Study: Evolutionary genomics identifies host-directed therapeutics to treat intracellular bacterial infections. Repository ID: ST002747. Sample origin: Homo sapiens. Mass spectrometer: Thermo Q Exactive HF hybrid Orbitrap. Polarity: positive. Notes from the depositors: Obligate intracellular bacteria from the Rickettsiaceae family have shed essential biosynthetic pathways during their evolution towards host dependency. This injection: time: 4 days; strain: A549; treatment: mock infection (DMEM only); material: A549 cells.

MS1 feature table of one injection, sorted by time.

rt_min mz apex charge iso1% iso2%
6.47 1590.166 1.1e6 1 80 -
6.47 855.681 1.1e6 - - -
6.47 1476.132 9.6e5 1 104 -
6.47 1155.971 8.9e5 - - -
6.47 1542.182 5.3e6 1 94 -
6.47 1560.192 5.0e6 1 94 50
6.47 761.589 4.2e6 - - -
6.47 1557.230 3.7e6 1 96 37
6.47 1535.180 2.9e6 1 39 -
6.47 833.675 2.3e6 - - -
6.47 664.458 2.1e6 - - -
6.47 1532.210 1.8e6 1 57 -
6.47 550.556 1.5e6 - - -
6.47 329.005 8.6e5 - - -
6.47 688.550 8.5e5 - - -
6.47 918.686 7.5e5 - - -
6.48 1586.211 3.7e6 - - -
6.48 847.689 2.8e6 - - -
6.48 769.555 2.7e6 - - -
6.48 756.633 1.8e6 1 43 -
6.48 782.650 1.6e6 - - -
6.48 1549.200 1.6e6 1 104 67
6.48 747.725 1.4e6 - - -
6.48 745.399 1.3e6 1 58 -
6.48 1313.061 8.6e5 - - -
6.49 1181.986 1.5e6 1 87 -
6.49 746.933 1.4e6 - - -
6.49 593.514 1.3e6 - - -
6.49 1339.076 1.3e6 - - -
6.49 1514.122 1.0e6 1 85 92
6.49 1154.761 9.6e5 - - -
6.49 610.511 8.0e5 - - -
6.50 1534.179 2.7e6 - - -
6.50 313.274 2.6e6 - - -
6.50 1462.121 1.9e6 1 90 -
6.50 1508.144 1.4e6 1 83 -
6.50 314.277 1.1e6 - - -
6.50 1471.933 1.1e6 - - -
6.50 1531.217 1.0e6 - - -
6.50 614.559 8.2e5 - - -
6.50 899.707 7.3e5 - - -
6.50 837.685 7.5e6 1 59 19
6.50 1587.212 3.7e6 1 60 -
6.50 768.552 3.6e6 - - -
6.50 1526.153 3.2e6 - - -
6.50 1514.113 1.6e6 - - -
6.50 834.678 1.2e6 - - -
6.50 827.631 8.5e5 - - -
6.51 339.289 5.5e6 1 23 -
6.51 1548.199 2.1e6 - - -
6.51 746.194 1.5e6 - - -
6.51 848.693 1.5e6 - - -
6.51 618.547 8.4e5 - - -
6.52 510.525 3.1e6 1 37 -
6.52 746.213 1.4e6 - - -
6.52 1340.079 1.2e6 - - -
6.52 1474.121 1.1e6 1 110 -
6.52 665.461 7.7e5 - - -
6.52 1527.156 3.1e6 1 52 -
6.52 916.680 2.9e6 - - -
6.52 1542.154 2.5e6 1 85 -
6.52 1488.961 1.0e6 - - -
6.52 821.653 1.0e6 - - -
6.52 631.567 9.7e5 - - -
6.52 618.582 9.4e5 - - -
6.52 775.594 8.2e5 - - -
6.52 1506.154 7.6e5 - - -
6.52 1556.195 7.6e5 - - -
6.53 1468.926 5.6e6 1 91 36
6.53 874.668 1.9e6 1 57 -
6.53 613.554 1.9e6 - - -
6.53 815.688 1.7e6 - - -
6.53 1208.002 1.6e6 1 69 -
6.53 300.145 7.2e5 - - -
6.53 810.676 7.2e5 - - -
6.54 1521.185 1.5e6 - - -
6.54 784.585 5.5e6 1 60 -
6.54 1485.951 4.2e6 1 80 42
6.54 805.640 1.6e6 - - -
6.54 592.567 8.7e5 - - -
6.54 812.612 8.2e5 - - -
6.55 917.682 1.7e6 - - -
6.55 337.274 1.4e6 - - -
6.55 496.509 9.5e5 - - -
6.56 637.560 8.9e6 1 28 -
6.56 818.642 1.9e6 1 58 -
6.56 641.512 1.6e6 1 52 -
6.56 1569.183 1.5e6 - - -
6.56 801.642 4.8e6 - - -
6.56 808.667 3.0e6 1 52 -
6.56 820.620 2.8e6 1 48 -
6.56 1552.200 1.7e6 1 118 -
6.56 1586.241 1.1e6 - - -
6.57 856.691 2.7e6 1 51 -
6.57 1291.861 1.4e6 1 90 -
6.57 1595.224 9.9e5 - - -
6.57 882.707 8.0e5 - - -
6.58 1596.260 1.3e6 1 86 -
6.58 771.385 1.2e6 - - -
6.58 648.557 1.1e6 - - -
6.58 601.520 1.0e6 - - -
6.58 327.008 7.9e5 - - -
6.59 1570.252 7.2e6 1 91 62
6.59 1560.233 1.3e6 1 62 78
6.59 942.695 1.0e6 1 83 -
6.59 794.604 8.0e6 1 52 -
6.59 742.575 3.6e6 - - -
6.59 301.796 2.7e6 - - -
6.59 1574.256 2.6e6 - - -
6.59 813.651 1.9e6 - - -
6.59 773.842 1.6e6 1 50 -
6.59 873.743 1.4e6 1 68 -
6.59 692.523 7.4e5 - - -
6.60 757.591 7.0e6 - - -
6.60 826.692 4.8e6 1 29 16
6.60 1282.871 2.2e6 1 74 38
6.60 859.726 1.6e6 1 47 -
6.60 772.225 1.4e6 2 103 -
6.60 1495.192 1.1e6 - - -
6.60 772.999 1.1e6 1 58 -
6.60 773.225 8.0e5 - - -
6.60 772.390 7.2e5 3 204 -
6.61 848.615 2.1e6 1 69 36
6.61 816.666 1.2e6 1 50 -
6.61 1558.233 1.0e6 - - -
6.61 811.637 2.1e6 - - -
6.61 743.578 1.9e6 - - -
6.62 642.546 2.2e6 - - -
6.62 734.569 1.9e6 1 42 -
6.62 749.704 1.8e6 - - -
6.62 835.726 1.2e6 1 80 -
6.62 391.284 1.1e6 - - -
6.63 747.443 1.3e6 - - -
6.63 849.742 1.2e6 1 58 -
6.63 749.785 1.0e6 1 57 -
6.63 1494.190 9.9e5 - - -
6.63 385.274 8.0e5 - - -
6.63 825.690 8.2e6 - - -
6.63 823.640 4.3e6 - - -
6.63 1576.259 2.3e6 1 77 -
6.63 858.622 1.5e6 - - -
6.63 748.233 1.4e6 - - -
6.63 749.993 8.1e5 - - -
6.64 643.549 1.3e6 - - -
6.64 1542.205 8.2e5 - - -
6.65 770.604 8.3e6 1 52 -
6.65 806.675 4.2e6 1 46 -
6.65 1526.179 3.5e6 1 88 -
6.65 1588.262 1.5e6 1 95 53
6.66 822.636 8.1e6 - - -
6.66 1502.190 7.5e6 1 92 60
6.66 787.671 3.6e6 1 60 19
6.66 712.588 1.5e6 1 56 -
6.66 777.561 1.3e6 - - -
6.66 504.308 8.2e5 - - -
6.66 1556.227 2.0e6 1 67 -
6.66 804.589 1.8e6 1 66 -
6.66 1500.140 1.1e6 1 78 -
6.66 874.668 1.1e6 - - -
6.67 1508.140 5.4e6 1 116 56
6.67 686.572 3.0e6 1 41 -
6.67 1583.242 7.8e5 1 84 -
6.68 638.656 2.4e6 1 43 -
6.69 1554.219 4.0e6 1 75 -
6.69 829.648 3.6e6 1 28 -
6.69 613.555 2.3e6 1 54 -
6.69 610.625 1.9e6 - - -
6.69 1534.155 1.5e6 1 114 78
6.69 1151.813 1.5e6 1 76 -
6.69 862.745 1.1e6 - - -
6.69 568.569 8.4e5 - - -
6.69 1134.788 4.6e6 1 78 34
6.69 778.650 3.2e6 - - -
6.69 776.560 3.0e6 - - -
6.69 587.548 1.3e6 1 55 -
6.69 785.587 9.1e5 - - -
6.70 605.585 2.2e6 - - -
6.70 598.540 1.8e6 1 40 -
6.70 774.263 1.8e6 1 55 -
6.70 775.862 1.5e6 1 49 -
6.70 857.700 8.9e5 - - -
6.70 745.595 8.8e5 - - -
6.70 648.557 8.7e5 - - -
6.71 1573.271 4.0e6 - - -
6.71 1108.773 1.6e6 1 61 31
6.71 623.620 1.4e6 - - -
6.71 810.600 7.4e5 - - -
6.71 774.400 7.4e5 - - -
6.71 1574.281 6.4e6 1 68 41
6.71 854.663 6.0e6 - - -
6.71 855.699 1.6e6 - - -
6.71 875.757 1.3e6 - - -
6.71 818.673 1.3e6 1 70 -
6.71 821.622 1.0e6 - - -
6.71 313.273 8.3e5 - - -
6.71 611.629 7.9e5 - - -
6.72 775.034 1.9e6 - - -
6.72 1580.232 9.8e5 - - -
6.72 1598.280 7.6e5 - - -
6.73 832.690 8.8e6 1 53 -
